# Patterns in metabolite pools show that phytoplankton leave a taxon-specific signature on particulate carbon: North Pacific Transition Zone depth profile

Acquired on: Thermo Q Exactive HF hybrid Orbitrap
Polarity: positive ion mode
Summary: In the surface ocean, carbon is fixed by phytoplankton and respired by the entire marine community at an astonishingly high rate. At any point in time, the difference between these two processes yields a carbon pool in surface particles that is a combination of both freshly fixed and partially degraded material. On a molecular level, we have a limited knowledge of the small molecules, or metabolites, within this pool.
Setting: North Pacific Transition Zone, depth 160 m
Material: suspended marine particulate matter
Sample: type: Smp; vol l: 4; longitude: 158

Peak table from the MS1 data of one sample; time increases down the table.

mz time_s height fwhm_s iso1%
155.107 1039 4.3e4 29 -
453.974 1039 3.6e4 37 -
126.076 1040 4.3e4 34 -
98.995 1040 4.1e4 10 -
158.154 1041 5.2e4 20 -
223.021 1041 3.4e4 10 -
268.026 1041 3.7e4 39 -
441.993 1042 4.2e4 23 -
410.970 1042 3.5e4 11 -
496.917 1044 3.6e4 41 -
105.954 1045 1.2e5 111 -
322.848 1045 4.8e4 44 -
352.015 1045 4.1e4 33 -
127.062 1046 3.5e4 15 -
115.059 1047 1.1e5 22 -
74.531 1047 5.8e4 20 -
528.353 1047 3.4e4 7 -
267.976 1048 4.7e4 39 -
134.117 1048 3.8e4 38 -
126.077 1048 3.6e4 14 -
119.084 1049 4.3e4 129 -
153.039 1049 3.8e4 76 -
103.131 1050 7.0e4 212 -
225.037 1050 6.2e4 89 -
165.008 1052 3.6e4 22 -
195.088 1053 4.3e4 51 -
195.121 1053 4.0e4 39 -
168.113 1053 3.7e4 13 -
167.043 1054 4.2e4 11 -
144.102 1054 3.9e4 43 -
163.133 1055 6.0e4 41 -
115.095 1055 4.6e4 45 -
232.119 1057 3.8e4 26 -
210.087 1057 3.7e4 16 -
74.061 1058 1.7e5 160 -
142.064 1058 4.0e4 21 -
123.112 1058 3.5e4 7 -
501.949 1059 4.3e4 20 -
185.034 1059 4.2e4 9 -
76.076 1059 4.0e4 9 -
239.985 1059 4.2e4 37 -
101.108 1059 3.7e4 22 -
130.098 1060 4.9e4 135 -
270.279 1060 3.6e4 27 -
712.879 1060 3.5e4 18 -
138.091 1061 3.5e4 6 -
123.393 1062 4.9e4 13 -
199.180 1062 3.8e4 73 -
249.185 1062 3.7e4 115 -
154.036 1062 3.4e4 10 -
199.992 1062 3.4e4 16 -
85.040 1063 4.0e4 13 -
274.274 1064 3.7e4 19 -
170.118 1065 3.9e4 39 -
88.051 1065 3.7e4 8 -
238.115 1066 4.3e4 19 -
277.199 1066 4.2e4 30 -
177.055 1066 4.2e4 76 -
111.039 1068 6.3e4 30 -
60.082 1068 4.4e4 74 -
97.001 1068 4.1e4 34 -
142.098 1068 3.4e4 10 -
84.045 1071 4.3e4 19 -
158.027 1071 4.1e4 64 -
115.060 1073 7.9e4 17 -
410.971 1073 4.3e4 13 -
137.071 1073 3.6e4 26 -
247.167 1074 5.0e4 84 -
167.062 1075 1.2e5 187 -
199.180 1077 4.4e4 30 -
168.077 1077 4.3e4 43 -
650.883 1077 3.8e4 33 -
195.088 1077 3.4e4 18 -
278.211 1077 5.0e4 89 -
417.979 1077 4.6e4 9 -
163.098 1077 4.5e4 62 -
173.992 1077 4.3e4 75 -
313.176 1077 4.3e4 26 -
496.917 1077 4.1e4 14 -
109.101 1077 4.1e4 21 -
138.091 1077 3.4e4 11 -
257.149 1078 4.5e4 90 -
310.988 1078 3.5e4 10 -
123.112 1078 3.4e4 16 -
313.143 1079 4.7e4 85 -
201.001 1079 4.3e4 58 -
239.985 1079 3.7e4 19 -
154.098 1080 4.8e4 59 -
167.043 1080 4.0e4 31 -
603.893 1080 3.4e4 21 -
115.059 1083 1.2e5 8 -
227.539 1084 5.4e4 20 -
195.088 1084 4.0e4 14 -
138.103 1084 3.4e4 81 -
119.069 1084 3.4e4 12 -
280.999 1085 6.4e4 7 -
164.611 1085 6.3e4 31 -
480.940 1085 4.7e4 7 -
458.970 1085 4.2e4 30 -
475.962 1085 3.7e4 8 -
